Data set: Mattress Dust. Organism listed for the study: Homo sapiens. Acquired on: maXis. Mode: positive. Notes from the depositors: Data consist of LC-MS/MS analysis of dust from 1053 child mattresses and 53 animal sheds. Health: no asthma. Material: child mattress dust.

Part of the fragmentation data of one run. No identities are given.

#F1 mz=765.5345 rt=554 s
765.5358, int 1.000

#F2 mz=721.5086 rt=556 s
720.1079, int 0.006 | 721.5081, int 1.000

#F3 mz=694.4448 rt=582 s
144.0749, int 0.065 | 166.0868, int 0.047 | 232.1230, int 0.036 | 377.2140, int 0.044 | 691.4946, int 0.292 | 692.4935, int 0.216 | 694.4436, int 1.000

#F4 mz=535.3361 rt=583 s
499.3604, int 0.114 | 500.3629, int 0.048 | 533.3509, int 0.040 | 535.3353, int 1.000

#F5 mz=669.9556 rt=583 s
133.0853, int 1.000 | 144.0765, int 0.601 | 166.0876, int 0.459 | 177.1107, int 0.899 | 178.1101, int 0.350 | 188.1004, int 0.424 | 221.1411, int 0.339 | 333.1881, int 0.402 | 377.2168, int 0.355 | 399.2736, int 0.336

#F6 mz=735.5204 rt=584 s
735.5209, int 1.000

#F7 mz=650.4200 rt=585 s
133.0848, int 0.076 | 144.0744, int 0.047 | 166.0909, int 0.050 | 177.1117, int 0.034 | 188.0991, int 0.037 | 210.1148, int 0.030 | 221.1324, int 0.033 | 331.1667, int 0.036 | 333.1805, int 0.031 | 377.2155, int 0.025 | 421.2380, int 0.028 | 647.4673, int 0.423 | 648.4707, int 0.400 | 650.4201, int 1.000

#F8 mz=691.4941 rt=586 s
177.1151, int 0.015 | 691.4952, int 1.000

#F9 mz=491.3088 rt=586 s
455.3307, int 0.095 | 456.3379, int 0.037 | 491.3098, int 1.000

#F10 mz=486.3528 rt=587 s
107.0265, int 0.415 | 109.0217, int 0.382 | 151.0493, int 1.000 | 153.0468, int 0.479 | 195.0762, int 0.333 | 260.0807, int 0.220 | 301.1423, int 0.382 | 396.1314, int 0.269

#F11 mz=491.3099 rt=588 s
396.1312, int 0.044 | 403.2569, int 0.031 | 455.3331, int 0.094 | 491.3087, int 1.000

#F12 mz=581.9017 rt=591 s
133.0839, int 0.135 | 144.0764, int 0.220 | 166.0888, int 0.111 | 177.1116, int 0.200 | 199.1312, int 1.000 | 221.1350, int 0.099 | 283.2593, int 0.552 | 284.2630, int 0.109 | 311.2931, int 0.907 | 312.2937, int 0.262 | 333.1844, int 0.084 | 377.2181, int 0.139 | 543.3704, int 0.097 | 569.3060, int 0.094
